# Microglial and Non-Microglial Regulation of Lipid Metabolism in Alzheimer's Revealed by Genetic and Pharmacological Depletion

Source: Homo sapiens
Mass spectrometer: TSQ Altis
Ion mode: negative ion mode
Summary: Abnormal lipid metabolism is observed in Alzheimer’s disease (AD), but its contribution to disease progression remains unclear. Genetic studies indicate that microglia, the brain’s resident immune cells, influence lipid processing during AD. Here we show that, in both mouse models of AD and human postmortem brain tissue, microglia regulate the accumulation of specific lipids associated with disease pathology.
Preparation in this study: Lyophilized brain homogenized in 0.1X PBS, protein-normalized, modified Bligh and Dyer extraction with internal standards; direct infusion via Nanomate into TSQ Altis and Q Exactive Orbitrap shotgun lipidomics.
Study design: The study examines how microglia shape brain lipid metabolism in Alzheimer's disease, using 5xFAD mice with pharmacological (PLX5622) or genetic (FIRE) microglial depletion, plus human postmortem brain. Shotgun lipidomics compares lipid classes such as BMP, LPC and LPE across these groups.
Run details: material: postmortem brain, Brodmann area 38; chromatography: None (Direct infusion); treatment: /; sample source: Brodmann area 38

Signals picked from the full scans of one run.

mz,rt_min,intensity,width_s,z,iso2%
872.2,0.61,6.0e4,10,-,-
829.2,0.61,5.6e4,9,-,-
892.2,0.63,8.1e4,8,-,-
653.4,0.63,7.6e4,10,-,-
854.1,0.63,7.0e4,12,-,-
925.3,0.63,6.2e4,11,-,-
760.2,0.64,1.2e5,12,-,-
630.8,0.64,1.0e5,35,-,-
705.9,0.64,1.0e5,4,-,-
932.7,0.64,9.1e4,11,-,-
640.0,0.64,8.0e4,14,-,-
698.9,0.64,7.8e4,4,-,-
948.4,0.64,7.0e4,3,-,-
986.9,0.64,6.0e4,8,-,-
982.9,0.64,5.6e4,6,-,-
740.8,0.65,1.3e5,5,-,-
667.0,0.65,9.6e4,9,-,-
733.6,0.65,8.4e4,23,-,-
877.4,0.65,8.2e4,19,-,-
608.4,0.65,7.0e4,10,-,-
929.6,0.65,6.4e4,14,-,-
998.2,0.65,5.6e4,13,-,-
972.9,0.65,4.4e4,17,-,-
966.6,0.65,3.8e4,5,-,-
825.6,0.67,1.6e5,17,-,-
737.7,0.67,1.3e5,15,-,-
645.4,0.67,8.9e4,7,-,-
785.9,0.67,7.5e4,11,-,-
878.8,0.67,6.9e4,6,-,-
999.1,0.67,6.1e4,6,-,-
954.7,0.67,5.4e4,24,-,-
681.5,0.68,9.5e4,24,-,-
934.5,0.68,7.3e4,15,-,-
961.3,0.68,5.0e4,6,-,-
982.2,0.68,4.6e4,9,-,-
720.1,0.69,1.0e5,18,-,-
676.0,0.69,9.4e4,28,-,-
739.9,0.69,8.9e4,10,-,-
631.7,0.69,8.7e4,28,-,-
667.6,0.69,8.5e4,5,-,-
898.4,0.69,8.1e4,14,-,-
622.2,0.69,7.4e4,7,-,-
644.3,0.69,7.2e4,5,-,-
642.8,0.69,6.8e4,16,-,-
983.8,0.69,6.6e4,6,-,-
731.4,0.71,1.3e5,20,-,-
717.6,0.71,1.2e5,26,-,-
714.1,0.71,1.1e5,7,-,-
735.1,0.71,1.0e5,15,-,-
643.7,0.71,7.1e4,7,-,-
975.9,0.71,5.1e4,10,-,-
856.5,0.72,9.7e4,21,-,-
696.8,0.72,8.6e4,15,-,-
867.1,0.72,8.5e4,3,-,-
653.0,0.72,8.2e4,8,-,-
680.9,0.72,7.9e4,4,-,-
608.8,0.72,7.7e4,6,-,-
902.1,0.72,7.4e4,7,-,-
951.3,0.72,6.7e4,10,-,-
926.8,0.72,5.7e4,9,-,-
951.9,0.72,5.1e4,9,-,-
614.3,0.74,1.1e5,3,-,-
660.2,0.74,1.0e5,6,-,-
675.2,0.74,9.8e4,22,-,-
847.1,0.74,8.9e4,12,-,-
904.8,0.74,8.0e4,6,-,-
871.8,0.74,6.6e4,10,-,-
959.3,0.74,6.3e4,5,-,-
999.5,0.74,4.2e4,9,-,-
761.1,0.75,1.2e5,9,-,-
706.3,0.75,1.0e5,24,-,-
800.9,0.75,6.9e4,6,-,-
697.2,0.75,6.7e4,15,-,-
669.5,0.75,6.6e4,5,-,-
978.4,0.75,5.7e4,16,-,-
691.5,0.76,8.3e4,10,-,-
606.2,0.76,6.3e4,4,-,-
625.6,0.76,5.9e4,10,-,-
979.8,0.76,5.2e4,7,-,-
955.1,0.76,4.9e4,6,-,-
955.7,0.76,4.8e4,6,-,-
923.6,0.76,4.0e4,6,-,-
613.6,0.78,7.1e4,8,-,-
942.9,0.78,6.4e4,18,-,-
863.3,0.79,1.1e5,12,-,-
609.8,0.79,8.2e4,4,-,-
894.1,0.79,7.8e4,14,-,-
651.1,0.79,6.7e4,7,-,-
953.1,0.79,5.7e4,14,-,-
966.8,0.79,5.2e4,5,-,-
964.1,0.79,4.9e4,11,-,-
754.3,0.80,1.7e5,9,-,-
933.6,0.80,7.4e4,25,-,-
938.7,0.80,6.6e4,10,-,-
977.8,0.80,5.6e4,10,-,-
971.5,0.80,5.1e4,19,-,-
605.3,0.82,7.7e4,8,-,-
989.7,0.82,6.7e4,8,-,-
653.3,0.82,6.6e4,6,-,-
962.0,0.82,6.0e4,14,-,-
924.4,0.82,5.0e4,8,-,-
773.9,0.83,1.9e5,4,-,-
784.7,0.83,1.4e5,11,-,-
614.9,0.83,1.0e5,14,-,-
876.7,0.83,9.4e4,8,-,-
616.4,0.83,8.8e4,11,-,-
920.1,0.83,8.4e4,4,-,-
898.6,0.83,7.1e4,10,-,-
946.2,0.83,6.1e4,9,-,-
622.4,0.83,5.9e4,7,-,-
975.9,0.83,3.8e4,4,-,-
762.1,0.84,1.7e5,6,-,-
736.4,0.84,1.1e5,9,-,-
645.8,0.84,7.9e4,7,-,-
653.8,0.84,6.9e4,14,-,-
992.1,0.84,6.6e4,10,-,-
698.0,0.84,6.4e4,6,-,-
986.0,0.84,5.8e4,6,-,-
799.9,0.86,9.6e4,11,-,-
936.6,0.86,8.1e4,9,-,-
672.0,0.86,7.0e4,8,-,-
919.4,0.87,8.4e4,4,-,-
733.0,0.87,7.9e4,17,-,-
664.4,0.87,7.1e4,8,-,-
873.4,0.87,6.1e4,12,-,-
757.5,0.88,1.2e5,10,-,-
610.2,0.88,8.6e4,7,-,-
860.1,0.88,7.9e4,10,-,-
631.9,0.88,7.0e4,6,-,-
904.0,0.88,6.4e4,10,-,-
923.2,0.88,5.0e4,23,-,-
999.5,0.88,4.5e4,6,-,-
853.3,0.90,9.4e4,4,-,-
932.1,0.90,4.9e4,10,-,-
713.8,0.91,9.0e4,10,-,-
997.9,0.91,6.7e4,7,-,-
997.0,0.91,4.5e4,8,-,-
626.9,0.92,8.8e4,11,-,-
982.8,0.92,6.7e4,6,-,-
855.5,0.95,1.0e5,4,-,-
